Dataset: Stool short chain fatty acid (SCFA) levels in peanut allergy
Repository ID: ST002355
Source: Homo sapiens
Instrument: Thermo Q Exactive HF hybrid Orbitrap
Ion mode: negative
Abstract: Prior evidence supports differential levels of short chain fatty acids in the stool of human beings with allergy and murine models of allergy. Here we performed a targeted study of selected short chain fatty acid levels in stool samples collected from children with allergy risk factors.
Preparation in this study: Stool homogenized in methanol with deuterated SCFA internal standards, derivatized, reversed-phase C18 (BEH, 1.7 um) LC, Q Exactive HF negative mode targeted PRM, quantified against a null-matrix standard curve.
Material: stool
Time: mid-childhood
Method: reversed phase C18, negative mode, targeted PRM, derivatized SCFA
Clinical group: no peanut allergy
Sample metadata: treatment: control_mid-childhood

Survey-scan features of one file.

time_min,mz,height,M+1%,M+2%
10.40,385.939,5.9e3,-,-
10.40,207.051,5.8e3,-,-
10.41,215.165,1.3e4,-,-
10.41,294.885,7.0e3,-,-
10.41,356.924,6.8e3,-,-
10.41,288.954,5.7e3,-,-
10.41,174.926,5.1e3,-,-
10.41,325.289,1.5e4,-,-
10.41,174.996,1.2e4,-,-
10.41,255.033,5.4e3,-,-
10.41,218.934,5.4e3,-,-
10.41,199.133,5.3e3,-,-
10.41,253.145,5.2e3,-,-
10.41,356.162,8.8e3,-,-
10.41,217.144,6.3e3,-,-
10.41,444.891,5.8e3,-,-
10.42,379.080,1.1e4,-,-
10.42,339.127,7.3e3,-,-
10.42,324.943,5.5e3,-,-
10.42,456.146,5.6e3,-,-
10.42,199.097,5.5e3,-,-
10.43,371.190,2.5e4,29,-
10.43,266.910,6.0e3,-,-
10.43,255.160,5.7e3,-,-
10.43,392.870,5.3e3,-,-
10.43,174.914,1.2e4,-,-
10.43,297.062,9.6e3,-,-
10.43,248.080,6.5e3,-,-
10.44,299.160,1.7e4,-,-
10.44,329.160,8.3e3,-,-
10.44,198.079,6.1e3,-,-
10.44,377.273,5.5e3,-,-
10.44,430.929,6.2e3,-,-
10.44,423.162,5.5e3,-,-
10.44,184.895,5.4e3,-,-
10.44,230.909,5.2e3,-,-
10.44,180.923,5.2e3,-,-
10.44,225.149,5.2e3,-,-
10.44,252.883,5.1e3,-,-
10.44,342.873,5.1e3,-,-
10.44,385.880,5.1e3,-,-
10.45,395.178,5.4e3,-,-
10.45,153.932,5.0e3,-,-
10.46,214.107,6.1e3,-,-
10.46,254.906,5.7e3,-,-
10.46,244.154,7.8e3,-,-
10.46,190.888,5.3e3,-,-
10.47,174.998,8.0e3,-,-
10.47,433.837,5.8e3,-,-
10.47,249.905,5.6e3,-,-
10.47,264.909,5.5e3,-,-
10.47,171.019,5.4e3,-,-
10.47,154.014,5.1e3,-,-
10.47,325.080,1.6e4,-,-
10.47,385.169,1.4e4,-,-
10.47,235.861,8.6e3,-,-
10.47,227.038,7.7e3,-,-
10.47,403.879,6.6e3,-,-
10.47,180.929,6.3e3,-,-
10.48,283.155,7.1e3,-,-
10.48,313.176,5.3e3,-,-
10.48,203.056,5.1e3,-,-
10.48,171.831,1.1e4,-,-
10.48,205.087,6.6e3,-,-
10.48,335.124,6.3e3,-,-
10.49,182.988,5.7e3,-,-
10.49,397.116,7.4e3,-,-
10.49,288.901,5.3e3,-,-
10.49,397.223,7.0e3,-,-
10.50,299.187,1.3e4,-,-
10.50,221.082,1.2e4,-,-
10.50,351.218,7.3e3,-,-
10.50,382.862,6.1e3,-,-
10.50,319.155,1.9e4,-,-
10.50,468.897,6.5e3,-,-
10.50,336.856,5.2e3,-,-
10.51,297.244,9.1e3,-,-
10.51,447.128,1.7e4,-,-
10.51,171.831,1.1e4,-,-
10.52,325.289,1.7e4,-,-
10.52,215.092,5.2e3,-,-
10.52,204.956,6.3e3,-,-
10.52,355.122,5.8e3,-,-
10.52,218.934,5.5e3,-,-
10.52,257.140,5.3e3,-,-
10.53,311.834,5.4e3,-,-
10.53,287.906,5.3e3,-,-
10.53,299.129,1.1e4,-,-
10.53,385.880,6.0e3,-,-
10.53,196.894,5.6e3,-,-
10.53,323.150,5.5e3,-,-
10.53,172.830,5.0e3,-,-
10.53,393.136,2.4e4,-,-
10.53,287.223,8.5e3,-,-
10.53,275.906,5.6e3,-,-
10.53,324.943,5.3e3,-,-
10.54,284.925,6.2e3,-,-
10.54,265.031,6.2e3,-,-
10.54,461.123,5.7e3,-,-
10.54,313.176,7.8e3,-,-
10.54,222.911,6.0e3,-,-
10.54,264.909,5.7e3,-,-
10.54,356.924,5.4e3,-,-
10.54,423.162,5.2e3,-,-
10.55,371.190,2.4e4,26,-
10.55,297.062,7.8e3,-,-
10.55,156.924,6.3e3,-,-
10.55,180.929,6.3e3,-,-
10.55,230.909,6.1e3,-,-
10.55,359.171,1.3e4,-,-
10.55,235.862,8.7e3,-,-
10.55,274.886,6.0e3,-,-
10.55,315.833,5.8e3,-,-
10.55,367.907,5.4e3,-,-
10.56,349.166,6.0e3,-,-
10.56,327.144,1.2e4,-,-
10.56,171.831,8.9e3,-,-
10.56,243.124,7.4e3,-,-
10.56,377.844,6.4e3,-,-
10.57,261.189,6.5e3,-,-
10.57,329.233,5.5e3,-,-
10.57,174.914,1.2e4,-,-
10.57,282.950,6.8e3,-,-
10.57,339.909,6.4e3,-,-
10.57,257.176,6.2e3,-,-
10.57,248.080,6.0e3,-,-
10.57,394.139,6.0e3,-,-
10.57,286.970,5.7e3,-,-
10.57,413.074,8.5e3,-,-
10.57,410.861,5.6e3,-,-
10.57,184.895,5.5e3,-,-
10.57,437.849,5.2e3,-,-
10.58,476.081,5.6e3,-,-
10.58,317.892,5.2e3,-,-
10.58,369.174,9.2e3,-,-
10.58,297.244,8.2e3,-,-
10.58,373.104,8.0e3,-,-
10.58,477.155,5.0e3,-,-
10.59,371.107,1.7e4,-,-
10.59,398.126,1.1e4,-,-
10.59,209.921,5.2e3,-,-
10.59,443.106,1.1e4,-,-
10.59,154.014,6.4e3,-,-
10.59,410.170,5.5e3,-,-
10.60,215.165,8.4e3,-,-
10.60,315.155,1.1e4,-,-
10.60,249.905,5.2e3,-,-
10.61,457.185,9.2e3,-,-
10.61,171.831,9.7e3,-,-
10.62,174.915,1.1e4,-,-
10.62,163.941,6.7e3,-,-
10.62,346.178,6.1e3,-,-
10.62,435.172,6.5e3,-,-
10.62,411.894,5.1e3,-,-
10.63,267.106,8.2e3,-,-
10.63,423.162,6.2e3,-,-
10.63,265.031,5.9e3,-,-
10.63,385.939,5.4e3,-,-
10.63,392.870,5.3e3,-,-
10.63,150.946,6.3e3,-,-
10.63,421.227,5.2e3,-,-
10.63,322.893,5.1e3,-,-
10.64,270.089,9.0e3,-,-
10.64,341.060,7.4e3,-,-
10.65,325.289,1.9e4,-,-
10.65,305.119,1.1e4,-,-
10.65,419.076,9.4e3,-,-
10.65,368.079,6.6e3,-,-
10.65,222.886,6.0e3,-,-
10.65,341.161,5.2e3,-,-
10.65,285.097,2.2e4,21,-
10.65,351.124,1.9e4,-,-
10.65,456.146,7.5e3,-,-
10.65,473.115,6.8e3,-,-
10.66,290.198,1.1e4,-,-
10.66,357.156,6.3e3,-,-
10.66,171.102,6.1e3,-,-
10.66,254.906,6.1e3,-,-
10.66,351.218,7.6e3,-,-
10.66,185.006,6.3e3,-,-
10.67,243.160,2.5e4,-,-
10.67,397.223,1.8e4,25,-
10.67,315.058,6.4e3,-,-
10.67,340.167,5.7e3,-,-
10.67,320.871,5.6e3,-,-
10.67,432.866,5.4e3,-,-
10.67,297.047,8.4e3,-,-
10.67,199.097,6.8e3,-,-
10.67,229.937,5.4e3,-,-
10.67,292.871,5.4e3,-,-
10.67,366.875,5.2e3,-,-
10.68,325.081,2.0e4,-,-
10.68,171.831,9.2e3,-,-
10.68,496.321,8.2e3,-,-
10.68,329.233,7.8e3,-,-
10.68,180.929,6.6e3,-,-
10.68,182.988,6.2e3,-,-
10.68,171.019,5.8e3,-,-
10.68,174.914,1.1e4,-,-
10.68,235.862,8.9e3,-,-
